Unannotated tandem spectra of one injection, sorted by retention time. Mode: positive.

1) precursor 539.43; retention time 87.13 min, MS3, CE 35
173.034=2
187.145=1
215.283=2
305.122=1
319.784=1
327.384=1
329.468=2
351.267=2
377.581=1
381.464=3
383.344=2
397.338=6
399.470=1
409.388=4
413.501=2
419.522=2
423.418=2
425.615=1
427.414=2
433.321=2
437.599=2
451.429=2
461.507=2
465.523=2
475.550=2
503.567=21
521.438=100

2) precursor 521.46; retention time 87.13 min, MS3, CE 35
195.105=6
197.245=8
241.220=9
253.022=7
255.241=7
267.241=8
295.437=13
309.299=8
325.237=6
337.536=7
365.200=7
379.389=13
381.495=11
391.184=12
395.262=13
405.381=9
407.351=6
409.561=12
419.446=10
423.440=7
425.541=7
433.372=11
437.627=6
439.469=11
451.442=14
465.447=15
493.427=6
503.473=100

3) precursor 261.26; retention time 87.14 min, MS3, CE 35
76.852=1
95.038=1
109.085=2
118.913=4
121.210=1
122.949=2
130.954=3
133.343=1
135.016=5
137.079=1
145.077=5
149.090=8
159.123=6
161.111=15
163.138=11
173.226=14
175.045=3
177.031=2
179.067=3
187.174=9
189.174=4
201.068=6
205.181=2
215.236=2
217.259=1
219.050=2
243.170=100

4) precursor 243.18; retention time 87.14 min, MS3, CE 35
94.951=2
104.994=13
106.904=3
109.103=7
119.091=4
121.017=9
123.038=6
131.009=35
133.090=4
134.808=2
136.981=5
145.070=48
147.046=18
149.173=7
157.003=5
159.157=63
161.025=37
163.045=7
173.047=100
175.151=21
187.173=69
188.883=2
201.099=40
215.155=73

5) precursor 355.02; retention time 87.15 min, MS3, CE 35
247.165=10
263.181=100
265.317=14
283.485=23
299.381=20
337.443=94

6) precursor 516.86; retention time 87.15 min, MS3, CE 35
242.098=12
258.014=22
264.105=100
317.912=62
382.575=11

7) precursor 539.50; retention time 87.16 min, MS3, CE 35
161.111=3
201.211=2
265.368=2
325.444=5
327.384=3
345.675=2
365.725=2
367.531=3
369.603=2
371.484=2
381.389=8
395.523=5
399.342=3
406.675=2
409.384=2
411.742=2
413.342=6
423.322=8
427.392=3
433.129=4
433.768=2
451.492=6
465.312=4
469.588=4
480.804=2
503.470=15
511.553=2
521.503=100

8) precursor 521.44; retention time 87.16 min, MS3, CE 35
224.948=9
227.299=7
267.011=8
269.054=5
327.191=5
335.142=9
369.543=10
377.347=14
379.564=21
381.330=5
385.493=7
391.329=13
395.439=13
405.323=14
407.537=8
409.395=9
419.344=8
421.532=6
423.529=10
425.417=7
433.308=10
437.434=5
439.521=9
447.498=7
451.489=14
465.474=25
485.445=5
503.526=100

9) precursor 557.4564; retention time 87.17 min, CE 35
279.234=3
299.373=3
307.267=3
313.219=2
317.212=3
349.433=3
369.298=3
373.382=3
395.409=3
397.303=4
401.462=3
405.438=3
413.445=2
419.424=3
423.453=5
433.342=4
437.426=5
441.524=3
451.432=3
459.552=4
473.543=5
487.523=6
493.566=2
501.363=4
503.510=10
521.505=88
538.930=14
539.556=100

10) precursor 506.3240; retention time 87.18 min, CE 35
169.906=5
337.407=25
488.255=100

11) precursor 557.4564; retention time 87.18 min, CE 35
265.307=4
279.261=5
369.259=4
373.440=5
383.469=4
387.464=9
395.240=5
401.281=8
409.392=5
415.362=15
416.322=5
423.443=8
424.463=4
429.435=5
437.420=6
445.467=4
451.447=8
459.557=5
473.488=6
486.961=5
487.581=5
501.533=6
503.410=16
504.501=5
521.459=90
522.479=36
539.452=100
540.483=42

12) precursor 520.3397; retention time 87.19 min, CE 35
184.007=88
502.382=100
510.545=2

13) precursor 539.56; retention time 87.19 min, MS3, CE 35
201.370=1
225.324=1
295.135=3
305.519=1
313.394=2
377.259=1
383.357=5
395.523=2
397.516=5
405.361=3
409.574=1
413.407=1
418.917=1
423.394=3
433.468=3
437.484=2
451.597=2
455.286=1
469.521=1
483.463=1
496.971=1
503.480=14
521.452=100
522.102=1

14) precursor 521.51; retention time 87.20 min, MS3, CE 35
213.138=3
253.192=6
267.321=11
283.220=3
327.166=3
337.318=5
351.356=9
365.284=5
379.446=8
381.437=6
391.470=4
393.385=5
395.323=4
405.560=6
407.456=6
409.417=17
411.458=4
419.558=7
421.311=9
423.494=10
433.396=7
437.473=11
439.365=10
451.479=12
465.467=5
485.522=4
493.517=3
503.495=100

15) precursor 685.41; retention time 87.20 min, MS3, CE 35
407.116=8
420.667=7
453.311=16
502.375=26
547.219=10
625.851=35
626.532=100

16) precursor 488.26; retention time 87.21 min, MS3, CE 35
250.304=76
356.547=100
431.269=46

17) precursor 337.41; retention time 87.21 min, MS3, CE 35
104.867=31
113.132=14
121.064=32
123.119=22
132.992=55
135.234=60
136.987=24
140.799=13
150.981=23
157.006=37
161.060=41
163.211=71
165.027=17
173.180=59
175.276=57
177.165=18
179.151=41
191.152=23
198.967=27
221.306=24
231.106=26
243.314=12
245.341=61
263.269=100
283.139=26
301.384=22
307.402=24
319.324=91

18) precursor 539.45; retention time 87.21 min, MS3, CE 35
223.285=1
257.366=2
269.058=2
285.264=2
311.177=2
327.462=2
341.475=3
355.193=1
381.469=2
395.408=3
397.608=2
399.259=3
407.670=1
409.436=3
411.354=2
413.453=2
419.750=1
427.434=4
433.884=2
441.361=1
447.466=1
451.478=4
465.587=4
469.533=2
497.784=1
503.391=21
511.416=2
521.525=100

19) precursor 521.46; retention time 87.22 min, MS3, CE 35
267.232=13
295.299=8
311.291=5
353.401=8
363.516=5
365.134=8
367.453=7
377.499=6
379.437=12
381.476=5
391.304=7
393.452=9
395.391=14
405.420=8
407.403=6
409.378=14
419.377=13
423.546=8
425.354=9
433.363=15
437.379=12
439.350=11
447.482=9
451.520=15
465.309=14
479.467=6
493.579=6
503.512=100

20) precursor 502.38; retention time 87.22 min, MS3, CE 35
162.914=1
175.071=2
181.043=4
244.983=2
263.300=1
443.314=100

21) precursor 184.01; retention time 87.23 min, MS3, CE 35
60.049=12
85.986=100
124.985=46
166.019=16

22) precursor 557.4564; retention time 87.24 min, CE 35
185.020=3
265.247=4
279.293=6
317.211=4
383.466=6
387.471=9
397.446=3
401.360=7
409.334=7
411.398=3
415.384=11
423.414=11
427.371=4
429.405=4
433.529=4
437.376=7
451.415=6
459.479=6
473.506=7
474.442=3
487.425=10
501.502=4
503.475=17
504.507=8
521.450=80
522.582=40
539.479=100
540.525=49

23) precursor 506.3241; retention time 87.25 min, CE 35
169.956=7
337.347=25
488.279=100

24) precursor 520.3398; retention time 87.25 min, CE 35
183.977=82
502.411=100
510.551=2

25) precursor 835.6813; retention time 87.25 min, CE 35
389.333=8
487.658=7
531.574=8
541.576=7
543.530=8
545.488=9
553.626=8
555.623=7
557.492=11
559.566=10
567.520=7
577.615=14
581.576=9
595.543=11
615.521=10
629.567=12
651.736=10
653.780=7
665.671=11
693.657=8
701.610=7
705.444=7
723.601=15
737.710=7
765.708=10
781.773=27
799.762=56
817.661=100

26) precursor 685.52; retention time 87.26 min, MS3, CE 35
407.518=27
439.333=12
475.028=9
487.034=33
502.766=63
551.901=15
626.066=100
626.801=55

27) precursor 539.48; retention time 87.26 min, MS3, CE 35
154.823=2
278.444=2
283.450=2
289.568=2
309.405=2
313.317=3
326.935=3
337.347=2
343.138=2
353.203=4
355.321=2
369.496=2
381.561=2
383.321=2
399.250=5
409.467=4
411.412=3
426.834=2
427.448=2
433.509=4
441.656=3
447.254=3
451.288=4
455.565=3
503.529=20
504.630=2
521.502=100
522.614=3

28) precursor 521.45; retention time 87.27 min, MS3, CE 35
195.187=5
212.204=4
223.186=4
267.265=11
269.355=4
281.369=6
295.452=6
325.312=5
335.342=5
337.211=5
339.360=9
351.517=4
353.296=8
365.204=5
377.432=9
395.225=4
407.309=10
409.385=6
419.411=5
421.424=8
423.567=11
433.435=17
437.282=9
439.706=8
451.498=13
453.593=4
465.418=6
503.597=100

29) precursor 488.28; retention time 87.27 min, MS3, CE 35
280.639=100

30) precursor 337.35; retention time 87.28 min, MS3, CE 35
107.097=11
108.984=15
110.888=5
113.163=16
121.198=32
125.207=6
135.174=23
140.956=10
147.143=9
153.250=30
162.919=27
167.261=7
173.152=8
175.347=7
179.096=11
189.245=6
195.467=8
203.145=38
205.367=6
212.803=7
243.495=11
245.341=42
249.292=17
263.310=100
277.574=13
279.149=14
283.450=13
291.102=10

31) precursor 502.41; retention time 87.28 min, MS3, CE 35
160.944=2
163.152=2
263.443=2
280.388=3
289.150=1
307.309=2
319.446=2
373.618=2
443.275=100
484.534=1

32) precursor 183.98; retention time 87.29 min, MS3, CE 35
59.948=8
85.934=100
103.824=3
124.867=46
165.970=19

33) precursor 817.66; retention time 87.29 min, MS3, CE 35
335.517=5
379.747=3
407.390=3
419.549=5
525.826=7
531.768=3
539.297=3
557.855=4
561.311=4
563.508=5
587.578=3
589.514=4
595.824=7
597.378=4
601.592=6
631.880=4
633.829=3
647.726=12
662.614=3
669.374=5
673.627=8
687.407=12
705.700=6
733.633=3
763.899=4
781.694=29
799.667=100
800.306=3

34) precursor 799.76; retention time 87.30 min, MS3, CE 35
387.740=7
397.180=7
409.406=7
427.587=9
465.457=7
475.646=8
531.646=7
543.441=5
549.576=6
551.054=5
575.705=5
581.057=5
583.762=5
601.098=7
605.717=7
611.505=9
617.619=7
651.760=8
657.422=6
659.773=7
673.495=12
679.411=6
701.207=14
724.999=6
735.908=8
763.735=19
779.639=5
781.648=100

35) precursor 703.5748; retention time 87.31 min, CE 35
326.952=2
419.402=2
422.110=1
427.094=1
558.577=2
567.403=3
577.289=1
587.530=2
626.349=6
635.034=1
667.422=1
684.752=11
685.562=100

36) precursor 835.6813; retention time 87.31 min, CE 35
435.408=6
447.393=8
461.391=7
489.434=6
509.614=6
523.555=7
543.559=10
555.609=16
557.557=14
559.498=10
577.502=9
581.564=10
583.499=6
609.604=6
613.611=6
615.490=5
629.708=8
651.594=12
653.678=6
665.626=12
679.437=6
683.690=8
693.671=12
723.644=10
765.596=6
781.633=16
799.742=41
817.640=100

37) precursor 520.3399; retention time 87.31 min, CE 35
184.092=68
502.403=100

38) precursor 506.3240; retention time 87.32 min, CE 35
170.009=8
337.321=24
488.294=100

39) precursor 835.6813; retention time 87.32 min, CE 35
447.324=10
459.519=10
461.515=13
471.510=12
505.538=12
541.411=9
555.479=10
557.567=9
581.489=14
582.731=12
583.695=10
591.598=8
595.491=21
596.427=8
615.366=9
629.666=16
651.532=20
652.567=20
665.639=13
692.876=9
694.021=9
723.321=10
781.630=27
782.608=10
799.792=31
800.741=33
817.756=100
818.811=69

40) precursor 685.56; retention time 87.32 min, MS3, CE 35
241.840=16
264.416=32
278.636=12
502.451=36
516.323=5
626.482=100

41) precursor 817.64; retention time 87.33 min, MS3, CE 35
415.283=5
431.353=10
449.470=4
477.330=6
531.563=4
549.734=3
557.755=4
559.602=5
563.584=4
603.794=6
633.882=11
637.760=3
645.721=6
655.822=4
661.618=7
675.778=6
689.788=4
691.692=8
701.524=6
705.909=5
711.624=9
732.624=3
733.729=4
747.749=4
763.846=5
771.933=3
781.809=43
799.748=100

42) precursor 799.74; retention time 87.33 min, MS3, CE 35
243.370=3
469.549=3
475.476=3
517.752=6
533.578=3
545.317=4
557.535=3
561.616=8
563.655=4
571.454=4
575.828=4
577.203=3
587.833=3
599.566=6
603.791=3
613.675=10
617.236=4
641.599=4
645.781=3
657.105=8
657.743=4
683.674=9
697.563=4
711.011=3
728.560=7
753.171=4
763.774=16
781.685=100

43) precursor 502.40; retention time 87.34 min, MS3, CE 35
133.239=1
180.926=1
245.372=1
307.223=3
443.333=100

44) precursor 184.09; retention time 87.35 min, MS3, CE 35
59.920=6
86.057=100
104.017=2
124.982=33
166.088=7

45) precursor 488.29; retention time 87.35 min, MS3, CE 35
222.687=100

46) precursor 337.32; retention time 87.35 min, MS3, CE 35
105.042=21
107.138=9
112.921=10
118.964=22
121.059=55
123.040=19
133.158=39
134.925=21
141.172=59
147.092=11
148.913=29
156.977=40
159.242=33
161.316=56
163.048=38
165.209=13
176.900=12
179.211=14
187.261=48
203.081=21
209.145=19
245.116=35
259.220=9
261.430=72
263.282=97
273.196=44
301.435=45
319.372=100

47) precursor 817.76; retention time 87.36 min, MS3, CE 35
477.502=3
507.703=4
514.932=4
545.575=8
559.525=4
560.884=4
571.349=4
593.774=4
631.613=10
634.648=5
647.852=15
657.947=3
669.380=5
683.722=8
687.636=8
689.286=5
695.960=4
703.802=4
705.824=5
713.725=3
719.717=7
729.777=4
743.719=4
761.822=8
781.571=33
782.655=6
789.697=4
799.816=100

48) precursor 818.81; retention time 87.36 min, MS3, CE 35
296.210=5
349.531=7
374.382=7
423.137=6
442.896=8
444.954=5
445.568=5
482.486=5
486.038=8
540.468=6
572.768=22
584.582=5
586.403=10
588.301=6
595.722=8
608.861=12
635.020=5
636.659=6
657.610=6
684.508=5
688.842=7
692.567=6
702.348=5
706.877=5
734.823=5
764.899=5
782.726=41
800.781=100

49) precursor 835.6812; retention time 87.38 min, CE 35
387.295=9
447.431=7
459.355=8
461.524=14
475.563=7
505.476=8
519.628=11
533.547=7
537.644=9
555.466=14
557.478=21
577.663=13
581.565=14
595.687=12
609.545=8
615.564=12
629.570=12
651.578=15
665.614=10
667.197=9
679.557=9
693.727=11
723.651=15
737.670=10
765.679=12
781.751=22
799.693=49
817.712=100

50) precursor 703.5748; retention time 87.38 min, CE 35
284.250=1
296.255=1
561.692=1
563.516=2
619.842=1
626.370=4
645.828=2
685.476=100
686.564=27
688.000=1

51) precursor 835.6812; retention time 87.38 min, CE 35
439.454=8
473.571=8
505.113=10
511.626=8
531.643=8
555.500=11
557.566=14
563.585=10
581.568=13
595.630=14
596.581=9
609.422=9
615.476=11
616.615=9
651.732=12
665.682=13
666.853=12
693.887=8
701.905=9
706.593=8
723.460=11
724.571=11
781.615=17
782.846=11
799.779=39
800.787=19
817.666=100
818.814=50

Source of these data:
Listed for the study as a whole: food metagenome, blank sample
Instrument: LTQ-FT (Thermo Fisher Scientific)
Sample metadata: organism: food metagenome; food: Bread
Project: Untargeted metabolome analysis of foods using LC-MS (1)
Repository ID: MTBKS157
